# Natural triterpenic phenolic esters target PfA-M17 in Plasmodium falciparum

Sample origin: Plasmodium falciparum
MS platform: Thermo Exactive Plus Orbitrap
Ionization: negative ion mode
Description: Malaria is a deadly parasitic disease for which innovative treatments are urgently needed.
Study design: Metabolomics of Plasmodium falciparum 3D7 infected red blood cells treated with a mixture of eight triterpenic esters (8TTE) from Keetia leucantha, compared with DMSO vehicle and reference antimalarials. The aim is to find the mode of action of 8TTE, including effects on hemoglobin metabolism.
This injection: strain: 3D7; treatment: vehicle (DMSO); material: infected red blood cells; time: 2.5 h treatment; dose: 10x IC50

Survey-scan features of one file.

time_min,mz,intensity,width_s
0.98,145.098,6.6e5,2
0.98,141.029,5.4e5,3
1.01,169.048,1.0e6,3
1.02,224.023,4.4e6,10
1.03,143.021,1.7e6,2
1.05,169.048,1.1e6,2
1.05,116.928,5.1e5,8
1.06,158.988,1.3e6,7
1.06,119.035,8.7e5,12
1.08,157.994,7.8e5,10
1.11,141.063,6.2e5,2
1.12,141.014,4.2e6,3
1.12,169.048,1.1e6,5
1.13,463.008,8.1e5,9
1.13,381.004,6.3e5,8
1.14,201.025,2.3e6,10
1.14,145.098,1.0e6,9
1.16,305.013,5.9e5,11
1.16,140.778,5.2e5,4
1.17,305.014,9.1e5,13
1.18,223.014,9.7e5,17
1.18,227.101,9.3e5,7
1.18,716.040,6.3e5,14
1.19,154.062,9.4e5,9
1.19,141.004,1.6e6,2
1.19,157.994,1.5e6,6
1.19,141.028,1.2e6,4
1.19,223.024,1.1e6,11
1.19,797.039,9.2e5,23
1.20,158.988,2.9e6,9
1.20,223.014,1.5e6,10
1.20,141.012,1.5e6,2
1.20,223.025,1.4e6,15
1.20,140.970,1.3e6,5
1.20,305.015,1.1e6,6
1.20,305.031,9.9e5,5
1.20,387.015,5.0e5,10
1.21,715.037,3.3e6,15
1.21,169.048,1.8e6,6
1.21,145.098,1.2e6,9
1.21,772.012,6.4e5,11
1.21,251.050,5.3e5,10
1.22,731.011,3.9e6,12
1.22,650.011,1.3e6,11
1.22,227.101,1.3e6,5
1.22,140.778,7.4e5,4
1.23,236.064,1.8e6,4
1.25,418.973,4.5e6,9
1.25,336.970,4.1e6,9
1.25,500.976,3.9e6,9
1.25,582.979,3.8e6,9
1.25,664.982,3.0e6,10
1.25,746.985,1.8e6,10
1.25,254.967,7.9e5,8
1.25,598.953,7.6e5,7
1.25,680.955,7.5e5,7
1.25,186.038,7.2e5,3
1.25,516.950,5.3e5,8
1.26,762.958,5.7e5,10
1.26,104.035,5.3e5,3
1.27,266.061,1.8e6,3
1.27,348.064,1.5e6,3
1.27,145.061,1.4e6,2
1.27,430.067,7.7e5,2
1.28,102.056,4.3e6,3
1.28,173.104,2.9e6,4
1.28,318.067,1.4e6,3
1.28,255.107,9.9e5,3
1.28,238.030,8.9e5,2
1.28,320.033,7.5e5,2
1.28,350.044,6.9e5,2
1.28,400.070,5.7e5,3
1.29,227.064,4.7e6,2
1.29,401.096,4.6e6,2
1.29,102.056,4.0e6,3
1.29,156.027,3.8e6,3
1.29,213.049,3.6e6,3
1.29,140.011,2.3e6,2
1.29,483.100,1.9e6,2
1.29,335.068,1.7e6,3
1.29,252.046,1.4e6,2
1.29,309.067,1.3e6,2
1.29,165.078,1.2e6,2
1.29,268.041,1.1e6,2
1.29,334.049,1.1e6,2
1.29,295.052,8.9e5,2
1.29,321.079,8.8e5,2
1.29,391.070,5.6e5,2
1.29,217.002,5.3e5,2
1.30,118.051,5.2e6,3
1.30,284.098,3.2e6,2
1.30,364.115,2.6e6,2
1.30,268.103,2.5e6,2
1.30,348.120,2.4e6,2
1.30,200.053,2.2e6,2
1.30,130.051,2.1e6,2
1.30,405.141,1.5e6,2
1.30,113.035,1.3e6,5
1.30,119.035,1.3e6,11
1.30,334.105,1.2e6,2
1.30,222.014,1.1e6,2
1.30,391.126,1.1e6,2
1.30,254.087,9.6e5,2
1.30,334.125,9.5e5,2
1.30,378.131,9.0e5,2
1.30,175.072,8.4e5,3
1.30,579.174,5.2e5,2
1.31,104.035,5.3e6,3
1.31,168.043,4.8e6,2
1.31,155.001,1.1e6,10
1.31,127.051,9.6e5,3
1.31,513.145,5.8e5,3
1.31,215.103,5.8e5,2
1.31,214.048,5.4e5,7
1.32,369.144,5.4e6,3
1.32,333.078,2.4e6,3
1.32,89.024,9.9e5,3
1.32,185.092,7.5e5,3
1.32,342.133,7.3e5,3
1.32,735.269,5.6e5,5
1.33,130.050,4.1e6,5
1.33,238.088,2.8e6,7
1.33,240.089,1.8e6,5
1.33,713.287,1.4e6,5
1.33,616.207,8.4e5,6
1.33,271.106,5.7e5,9
1.33,368.149,5.6e5,5
1.33,143.034,5.2e5,3
1.34,658.255,1.7e6,5
1.34,215.103,9.1e5,6
1.34,328.127,6.0e5,9
1.34,238.099,5.5e5,4
1.36,104.035,2.6e6,5
1.36,119.035,2.0e6,13
1.37,118.051,4.7e6,3
1.37,325.124,1.7e6,6
1.37,180.059,1.2e6,7
1.37,113.024,9.9e5,2
1.37,419.169,7.8e5,7
1.38,89.024,2.1e6,3
1.38,422.142,7.5e5,10
1.39,161.045,1.7e6,5
1.39,320.074,1.5e6,13
1.39,477.175,9.6e5,9
1.39,143.034,9.4e5,5
1.39,130.062,9.3e5,2
1.39,101.024,7.5e5,9
1.39,118.051,4.4e6,9
1.39,114.056,2.1e6,2
1.39,113.024,9.5e5,7
1.40,311.109,7.1e5,11
1.40,215.032,6.2e5,12
1.41,130.051,2.7e6,6
1.43,237.086,2.2e6,5
1.43,294.119,1.9e6,5
1.43,297.121,9.6e5,5
1.43,143.034,7.0e5,8
1.44,298.113,2.1e6,10
1.44,387.143,9.4e5,5
1.44,196.059,7.9e5,6
1.44,217.119,6.8e5,5
1.44,458.180,5.6e5,7
1.47,187.108,8.1e5,5
1.47,211.001,7.7e5,4
1.47,271.022,6.0e5,4
1.51,296.134,4.8e6,6
1.51,376.151,7.1e5,8
1.52,154.062,1.3e6,14
1.52,400.091,7.0e5,14
1.58,281.030,1.1e6,12
1.59,323.077,2.4e6,12
1.59,116.928,9.2e5,9
1.59,255.132,8.2e5,12
1.60,299.137,1.6e6,12
1.60,425.145,6.7e5,12
1.62,324.082,1.5e6,13
1.63,96.969,6.6e5,11
1.64,223.019,3.4e6,11
1.64,222.014,2.6e6,13
1.64,116.928,9.8e5,2
1.65,128.071,3.9e6,3
1.66,279.072,5.5e5,11
1.67,198.074,4.1e6,18
1.67,304.017,5.5e5,11
1.68,96.969,6.7e5,3
1.69,142.020,1.1e6,16
1.70,116.928,1.1e6,2
1.72,497.185,1.5e6,5
1.73,140.012,3.0e6,5
1.74,142.020,1.4e6,15
1.74,96.969,7.6e5,5
1.74,280.077,6.6e5,14
1.78,210.074,1.2e6,16
1.81,305.022,2.8e6,18
1.81,320.996,7.9e5,18
1.82,238.993,7.4e5,20
1.83,156.990,3.6e6,49
1.83,387.025,8.1e5,17
1.84,96.969,8.1e5,7
1.90,148.043,3.0e6,2
1.90,116.928,1.4e6,2
1.90,145.061,5.1e5,20
1.91,168.066,8.8e5,11
1.92,96.969,8.7e5,10
1.96,142.020,1.1e6,8
1.96,247.048,5.5e5,5
1.96,140.012,5.2e5,25
1.98,312.049,5.8e5,11
1.99,230.046,2.9e6,13
2.02,500.235,5.0e5,5
2.03,149.046,6.7e5,12
2.04,409.098,2.0e6,13
2.05,96.969,8.8e5,3
2.07,168.066,3.4e6,5
2.07,142.020,8.5e5,26
2.11,253.086,3.6e6,4
2.23,116.928,2.1e6,5
2.30,217.119,5.1e5,28
2.33,96.969,1.0e6,21
2.35,217.002,1.5e6,41
2.36,96.969,9.9e5,4
2.36,201.025,5.1e5,48
2.43,189.051,7.1e5,2
2.45,333.049,7.6e5,5
2.47,116.928,1.8e6,4
2.49,294.093,6.0e5,15
2.50,226.075,6.1e5,4
2.51,87.045,4.8e6,2
2.53,228.064,6.2e5,23
2.54,283.163,3.1e6,10
2.55,260.088,7.3e5,6
2.56,226.075,7.4e5,5
2.57,233.077,1.2e6,6
2.58,87.045,5.3e6,2
2.59,342.127,5.0e5,7
2.61,87.045,4.9e6,2
2.61,96.969,8.5e5,5
2.63,174.956,1.7e6,33
2.64,246.072,1.2e6,6
2.64,130.084,9.3e5,2
2.65,87.045,5.2e6,5
2.65,253.086,4.1e6,6
2.66,203.067,2.7e6,8
2.67,116.928,1.7e6,4
2.68,141.016,5.1e6,5
2.69,219.062,2.6e6,7
2.71,181.069,1.9e6,4
2.73,150.042,2.4e6,3
2.74,130.084,1.1e6,6
2.75,96.969,9.0e5,3
2.75,226.075,9.0e5,11
2.76,283.163,2.8e6,5
2.76,261.181,1.7e6,8
2.76,146.045,9.4e5,2
2.76,262.069,7.3e5,12
2.77,141.016,4.8e6,9
2.77,333.142,1.5e6,9
2.77,96.969,9.9e5,15
2.78,226.075,8.9e5,5
2.79,146.045,5.1e6,2
2.80,311.160,1.6e6,9
2.80,383.121,8.5e5,8
2.80,135.031,5.7e5,2
2.81,87.045,5.0e6,7
2.81,201.124,1.2e6,3
2.81,96.969,9.3e5,3
2.81,237.091,9.0e5,5
2.81,361.140,7.9e5,9
2.82,117.928,5.2e5,10
2.83,135.031,2.3e6,2
2.84,87.045,5.0e6,3
2.84,116.928,3.9e6,3
2.84,201.124,1.4e6,3
2.84,148.050,6.4e5,3
2.85,299.122,1.1e6,6
2.85,349.101,8.5e5,5
2.86,116.928,4.3e6,3
2.86,128.035,4.0e6,4
2.86,96.969,7.7e5,5
2.87,135.031,2.9e6,13
2.87,146.042,1.1e6,2
2.87,102.056,8.0e5,3
2.87,160.935,7.8e5,15
2.87,117.928,5.2e5,5
2.88,146.042,1.5e6,2
2.88,337.062,6.3e5,12
2.88,168.027,5.6e5,6
2.89,141.017,2.2e6,4
2.89,228.048,1.2e6,6
2.91,146.042,2.9e6,2
2.91,131.090,1.5e6,3
2.91,145.996,5.9e5,2
2.94,102.056,1.7e6,4
2.94,141.017,1.3e6,2
2.95,331.054,6.4e5,25
2.97,201.981,5.5e5,19
2.98,245.970,1.6e6,20
3.00,148.049,4.2e6,6
3.00,146.058,1.2e6,3
3.01,244.022,1.2e6,28
3.01,145.997,9.9e5,3
3.01,146.063,6.0e5,6
3.01,146.035,5.4e5,3
3.02,102.056,2.8e6,6
3.02,146.059,1.2e6,2
3.02,183.970,7.0e5,21
3.03,135.031,2.4e6,6
3.03,146.033,8.5e5,7
3.03,146.055,6.3e5,2
3.05,87.045,4.7e6,3
3.06,119.035,7.4e5,33
3.07,147.042,1.4e6,17
3.07,145.794,6.4e5,9
3.07,229.076,5.9e5,7
3.08,102.056,3.4e6,3
3.09,87.045,4.7e6,3
3.09,129.038,1.3e6,2
3.09,130.087,1.1e6,12
3.10,146.050,1.5e6,9
3.10,398.117,1.1e6,15
3.10,146.052,6.7e5,4
3.10,146.028,5.0e5,7
3.11,102.056,3.6e6,6
3.11,146.023,7.3e5,4
3.11,146.063,6.5e5,7
3.11,146.068,5.4e5,3
3.14,116.928,1.9e6,3
3.15,135.031,1.3e6,5
3.17,87.045,4.9e6,6
3.17,141.017,1.3e6,5
3.19,141.017,1.1e6,3
3.21,135.031,8.7e5,3
3.24,116.928,2.2e6,14
3.24,146.043,1.7e6,4
3.27,130.087,9.8e5,2
3.28,174.956,9.4e5,52
3.28,96.969,6.2e5,6
3.30,217.002,9.6e5,5
3.31,141.017,3.2e6,3
3.31,168.027,9.8e5,16
3.32,87.045,4.4e6,4
3.32,228.048,2.3e6,17
3.33,130.087,9.8e5,5
3.34,148.049,6.2e5,5
3.35,87.045,4.4e6,5
3.37,373.208,1.1e6,13
3.38,130.087,9.4e5,18
3.39,96.969,7.3e5,7
3.44,156.990,5.3e5,13
3.46,96.969,8.8e5,16
3.47,141.017,4.9e6,12
3.47,132.030,6.4e5,2
3.47,201.025,5.6e5,21
3.49,223.019,6.3e5,15
3.49,119.035,5.2e5,2
3.50,87.045,5.3e6,12
3.50,132.030,2.4e6,2
3.50,155.001,7.6e5,21
3.52,87.045,5.0e6,3
3.52,217.002,1.8e6,14
3.52,119.035,5.2e5,10
3.58,87.045,4.7e6,4
3.58,88.040,6.2e5,2
3.62,237.087,8.3e5,7
3.62,134.034,5.0e5,5
3.65,214.033,1.9e6,14
3.65,250.092,4.9e5,18
3.66,115.003,1.6e6,8
3.67,88.040,2.0e6,3
3.68,114.019,5.3e5,2
3.70,88.040,2.5e6,4
3.70,116.928,1.5e6,3
3.71,137.040,2.9e6,6
3.72,96.969,5.8e5,7
3.73,116.928,1.5e6,3
3.74,87.045,4.3e6,4
3.76,87.045,4.2e6,4
3.76,137.040,3.6e6,6
3.76,88.040,2.5e6,3
3.76,141.016,2.1e6,3
3.76,115.003,1.7e6,3
3.78,231.955,5.1e5,13
3.79,217.002,6.0e5,5
3.80,87.045,4.4e6,5
3.81,171.041,1.1e6,5
3.81,96.969,5.7e5,8
3.82,87.045,4.6e6,4
3.82,88.040,3.0e6,3
3.82,115.003,2.2e6,6
3.83,114.019,6.6e5,9
3.84,174.956,7.4e5,5
3.85,88.040,3.4e6,3
3.87,137.040,5.0e6,6
3.87,87.045,4.2e6,3
3.87,146.045,1.1e6,5
3.88,88.040,3.8e6,6
3.88,115.003,2.4e6,5
3.88,114.019,8.7e5,5
3.88,231.955,6.6e5,8
3.89,171.041,1.6e6,6
